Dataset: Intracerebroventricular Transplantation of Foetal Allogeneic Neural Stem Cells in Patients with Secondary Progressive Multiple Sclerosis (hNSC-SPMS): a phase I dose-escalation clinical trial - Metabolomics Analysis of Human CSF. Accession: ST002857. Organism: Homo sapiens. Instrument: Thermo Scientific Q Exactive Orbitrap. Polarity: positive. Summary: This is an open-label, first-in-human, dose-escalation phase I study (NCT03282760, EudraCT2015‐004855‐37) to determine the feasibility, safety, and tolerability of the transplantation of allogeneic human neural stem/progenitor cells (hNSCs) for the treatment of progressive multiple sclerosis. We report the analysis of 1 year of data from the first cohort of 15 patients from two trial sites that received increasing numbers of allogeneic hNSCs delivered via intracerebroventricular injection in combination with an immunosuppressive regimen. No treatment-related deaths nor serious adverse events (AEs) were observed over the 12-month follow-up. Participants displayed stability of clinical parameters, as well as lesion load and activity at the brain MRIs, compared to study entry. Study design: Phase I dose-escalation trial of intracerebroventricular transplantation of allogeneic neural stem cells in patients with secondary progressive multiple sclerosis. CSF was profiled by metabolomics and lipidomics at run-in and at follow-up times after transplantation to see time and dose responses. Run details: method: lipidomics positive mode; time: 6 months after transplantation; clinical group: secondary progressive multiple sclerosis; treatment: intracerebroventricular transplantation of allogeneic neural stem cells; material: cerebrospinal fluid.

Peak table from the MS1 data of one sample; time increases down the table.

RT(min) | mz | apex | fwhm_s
1.99 | 475.094 | 2.3e5 | 6
1.99 | 471.060 | 1.1e5 | 6
1.99 | 491.125 | 9.3e4 | 9
1.99 | 490.109 | 7.2e4 | 5
2.01 | 420.153 | 2.2e5 | 7
2.01 | 531.275 | 1.2e5 | 6
2.03 | 589.327 | 2.4e5 | 6
2.03 | 466.104 | 1.1e5 | 5
2.03 | 158.972 | 4.8e4 | 11
2.06 | 578.126 | 2.2e5 | 4
2.06 | 653.119 | 1.5e5 | 5
2.06 | 635.190 | 1.2e5 | 4
2.06 | 310.310 | 1.1e5 | 7
2.06 | 584.473 | 9.5e4 | 7
2.06 | 285.298 | 9.0e4 | 10
2.06 | 540.446 | 8.7e4 | 9
2.06 | 675.215 | 8.1e4 | 5
2.06 | 170.117 | 7.6e4 | 31
2.08 | 644.208 | 1.0e5 | 5
2.08 | 167.048 | 4.7e4 | 7
2.10 | 563.090 | 1.3e5 | 5
2.10 | 496.420 | 9.8e4 | 17
2.10 | 542.103 | 5.9e4 | 9
2.10 | 437.272 | 5.2e4 | 11
2.10 | 269.211 | 5.0e4 | 6
2.12 | 387.310 | 2.1e5 | 7
2.12 | 452.394 | 8.9e4 | 14
2.14 | 778.210 | 2.3e5 | 4
2.14 | 674.462 | 1.3e5 | 5
2.14 | 659.288 | 1.3e5 | 4
2.14 | 297.278 | 5.1e4 | 5
2.16 | 449.336 | 2.1e5 | 14
2.16 | 724.408 | 2.0e5 | 6
2.16 | 393.290 | 1.5e5 | 7
2.16 | 478.388 | 1.4e5 | 11
2.16 | 574.148 | 9.2e4 | 7
2.16 | 372.306 | 6.9e4 | 9
2.16 | 283.039 | 5.3e4 | 7
2.18 | 553.813 | 1.9e5 | 7
2.18 | 339.039 | 1.4e5 | 5
2.18 | 619.140 | 1.1e5 | 9
2.18 | 342.054 | 1.1e5 | 5
2.18 | 612.217 | 1.1e5 | 12
2.18 | 563.165 | 9.6e4 | 10
2.18 | 610.239 | 8.9e4 | 15
2.18 | 301.066 | 8.4e4 | 7
2.18 | 336.326 | 8.2e4 | 12
2.18 | 611.240 | 7.7e4 | 9
2.18 | 341.305 | 6.8e4 | 10
2.18 | 325.022 | 6.4e4 | 14
2.18 | 286.009 | 5.9e4 | 5
2.18 | 223.155 | 5.5e4 | 10
2.20 | 371.315 | 2.5e5 | 9
2.20 | 613.145 | 2.3e5 | 7
2.20 | 554.532 | 1.4e5 | 9
2.20 | 507.066 | 1.3e5 | 7
2.20 | 656.195 | 1.2e5 | 5
2.20 | 266.989 | 1.2e5 | 7
2.20 | 308.026 | 1.2e5 | 6
2.20 | 491.035 | 1.1e5 | 5
2.20 | 253.016 | 6.5e4 | 9
2.20 | 360.064 | 5.6e4 | 9
2.20 | 139.123 | 4.3e4 | 12
2.22 | 450.340 | 6.3e4 | 11
2.24 | 686.187 | 1.8e5 | 4
2.24 | 685.187 | 1.6e5 | 5
2.24 | 203.076 | 3.6e4 | 24
2.26 | 597.114 | 8.4e4 | 41
2.28 | 506.087 | 1.4e5 | 14
2.28 | 181.071 | 1.4e5 | 6
2.28 | 644.189 | 1.3e5 | 5
2.28 | 515.103 | 1.2e5 | 6
2.28 | 711.144 | 8.2e4 | 7
2.30 | 535.199 | 2.2e5 | 6
2.30 | 238.078 | 2.0e5 | 6
2.30 | 239.076 | 1.7e5 | 6
2.30 | 545.080 | 1.5e5 | 7
2.30 | 709.143 | 1.3e5 | 9
2.30 | 228.196 | 1.3e5 | 11
2.30 | 163.060 | 1.2e5 | 5
2.30 | 522.204 | 1.1e5 | 7
2.30 | 321.315 | 7.2e4 | 7
2.32 | 610.182 | 3.7e4 | 11
2.32 | 158.972 | 2.8e4 | 10
2.34 | 547.118 | 2.3e5 | 7
2.34 | 344.976 | 2.2e5 | 6
2.34 | 561.098 | 2.1e5 | 7
2.34 | 357.049 | 1.9e5 | 12
2.34 | 695.095 | 1.8e5 | 10
2.34 | 382.044 | 1.7e5 | 7
2.34 | 947.236 | 1.6e5 | 7
2.34 | 523.068 | 1.5e5 | 6
2.34 | 627.161 | 1.5e5 | 6
2.34 | 562.100 | 1.4e5 | 7
2.34 | 433.047 | 1.4e5 | 7
2.34 | 433.065 | 1.3e5 | 7
2.34 | 419.085 | 1.0e5 | 9
2.34 | 419.315 | 1.0e5 | 7
2.34 | 433.083 | 1.0e5 | 14
2.34 | 361.007 | 8.9e4 | 10
